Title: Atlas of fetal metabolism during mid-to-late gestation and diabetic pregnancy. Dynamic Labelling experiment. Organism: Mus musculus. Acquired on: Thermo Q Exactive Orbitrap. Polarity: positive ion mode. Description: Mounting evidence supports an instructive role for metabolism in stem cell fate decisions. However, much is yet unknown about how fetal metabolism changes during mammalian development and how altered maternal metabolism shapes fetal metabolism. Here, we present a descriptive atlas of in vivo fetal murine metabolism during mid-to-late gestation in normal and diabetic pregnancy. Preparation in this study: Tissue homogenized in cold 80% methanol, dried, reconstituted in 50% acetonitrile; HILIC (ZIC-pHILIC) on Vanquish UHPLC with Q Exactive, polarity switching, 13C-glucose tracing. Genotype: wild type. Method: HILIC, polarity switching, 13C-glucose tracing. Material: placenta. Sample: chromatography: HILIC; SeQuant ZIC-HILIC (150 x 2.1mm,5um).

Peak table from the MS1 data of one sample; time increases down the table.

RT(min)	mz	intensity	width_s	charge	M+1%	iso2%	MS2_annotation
2.98	88.022	9.6e4	27	-	-	-
3.04	142.086	1.2e5	30	1	10	-
3.09	240.101	1.7e5	33	1	18	-
3.14	151.061	9.0e4	33	1	6	-
3.26	232.153	1.0e6	46	1	13	6	C11H22NO4+
3.26	202.179	1.1e5	20	1	10	-
3.42	268.103	2.3e6	30	1	11	1
3.42	141.065	2.0e5	63	1	7	-	C6H9N2O2+
3.48	114.055	1.5e5	60	1	6	-
3.53	276.179	5.2e5	56	1	13	1	CAR 6:0;O, C13H25NO5 [M+H]+
3.58	158.117	2.5e6	10	-	-	-
3.64	136.061	5.6e5	23	1	5	-
3.64	130.050	1.2e5	16	-	-	-
3.75	137.045	1.0e5	23	-	-	-
3.80	114.066	2.2e6	26	1	4	-
3.80	103.054	2.2e5	10	1	7	-
3.80	158.110	1.0e5	19	-	-	-
3.86	120.081	1.2e7	10	1	9	-
3.86	166.086	1.1e7	10	1	10	-	C9H11NO2 [M+H]+
3.86	210.049	3.1e5	10	-	-	-
3.86	149.059	2.6e5	13	-	-	-
3.86	118.065	1.9e5	13	1	8	-
3.86	193.094	1.5e5	13	-	-	-
3.86	84.045	9.2e4	13	-	-	-
3.86	158.122	9.1e4	29	-	-	-
3.91	218.138	2.8e6	42	1	16	2
3.96	158.124	1.2e5	32	-	-	-
4.01	158.117	1.7e7	32	1	9	-
4.01	138.054	3.7e5	29	1	7	-
4.07	86.097	9.3e5	10	-	-	-
4.07	118.086	2.3e5	49	-	-	-
4.07	112.050	2.2e5	13	-	-	-
4.07	241.154	1.5e5	65	-	-	-
4.07	104.071	1.0e5	49	-	-	-
4.07	158.112	1.0e5	16	-	-	-
4.07	200.127	1.0e5	32	-	-	-
4.07	318.190	9.8e4	48	-	-	-
4.12	137.045	1.0e7	20	1	6	-
4.12	159.027	1.3e6	26	1	6	-
4.12	175.001	3.0e5	29	-	-	-
4.12	138.042	1.3e5	20	-	-	-
4.17	144.065	9.1e4	20	-	-	-
4.23	162.075	9.9e6	20	1	7	1	Glutamic acid gamma methyl ester, C6H11NO4 [M+H]+
4.23	130.050	2.1e6	20	1	6	-
4.23	116.070	1.6e6	20	1	6	-	C5H10NO2+
4.23	145.049	9.7e5	29	1	5	-
4.23	209.091	6.0e5	17	1	11	-	Kynurenine, C10H12N2O3 [M+H]+
4.23	112.050	3.9e5	13	-	-	-
4.23	171.112	3.7e5	26	-	-	-	C8H15N2O2+
4.23	84.045	3.7e5	20	-	-	-
4.23	192.065	3.0e5	17	1	13	-	C10H10NO3+
4.23	144.095	2.4e5	20	-	-	-
4.23	184.057	2.0e5	17	-	-	-
4.23	206.039	1.6e5	17	-	-	-
4.23	178.085	1.2e5	29	-	-	-
4.23	136.075	1.0e5	17	-	-	-
4.23	231.073	8.8e4	17	-	-	-
4.28	217.067	4.0e5	20	1	8	-
4.28	250.050	2.6e5	26	-	-	-
4.28	176.065	1.2e5	26	-	-	-
4.34	132.102	6.7e6	26	1	7	-
4.34	86.097	2.6e6	23	1	6	-	C5H12N+
4.34	262.164	1.6e6	36	1	13	-	CAR 5:0;O, C12H23NO5 [M+H]+
4.34	144.095	3.2e5	26	-	-	-
4.34	204.107	9.4e4	19	-	-	-
4.39	204.122	7.9e7	34	1	11	11	C9H18NO4+
4.39	144.101	4.9e7	26	1	0	-
4.39	145.105	3.8e6	26	1	3	-
4.39	205.120	2.1e5	28	-	-	-
4.39	85.028	2.0e5	34	-	-	-
4.39	85.029	1.8e5	38	-	-	-
4.39	186.112	1.7e5	25	-	-	-
4.45	307.042	7.2e5	13	-	-	-
4.45	291.068	6.7e5	16	-	-	-
4.45	76.076	1.2e5	23	-	-	-
4.45	204.138	9.9e4	16	-	-	-
4.45	347.216	9.4e4	19	-	-	-
4.50	150.058	1.8e6	19	1	7	4	Methionine, C5H11NO2S [M+H]+
4.50	133.031	9.3e5	22	-	-	-
4.50	104.053	4.0e5	19	-	-	-
4.55	261.180	1.1e6	12	-	-	-
4.55	269.087	1.9e5	21	-	-	-
4.60	257.146	4.7e6	34	-	-	-	C10H22N2NaO4+
4.60	118.100	3.6e5	15	-	-	-
4.60	118.074	3.0e5	31	-	-	-
4.60	193.154	2.6e5	15	-	-	-
4.65	321.200	2.1e6	22	1	17	11	C14H29N2O6+
4.65	120.090	2.0e6	12	1	7	-
4.65	118.093	7.3e5	37	-	-	-
4.65	118.094	4.5e5	31	-	-	-
4.65	118.077	2.9e5	22	-	-	-
4.70	118.082	3.5e6	34	-	-	-
4.70	118.090	2.5e6	34	-	-	-
4.70	140.068	2.2e6	28	1	7	-
4.70	118.092	1.5e6	31	-	-	-
4.76	112.112	2.7e6	15	-	-	-	C7H14N+
4.76	188.070	1.9e6	15	1	10	-
4.76	205.096	8.3e5	15	-	-	-
4.76	118.072	3.8e5	31	-	-	-
4.76	118.098	3.7e5	19	-	-	-
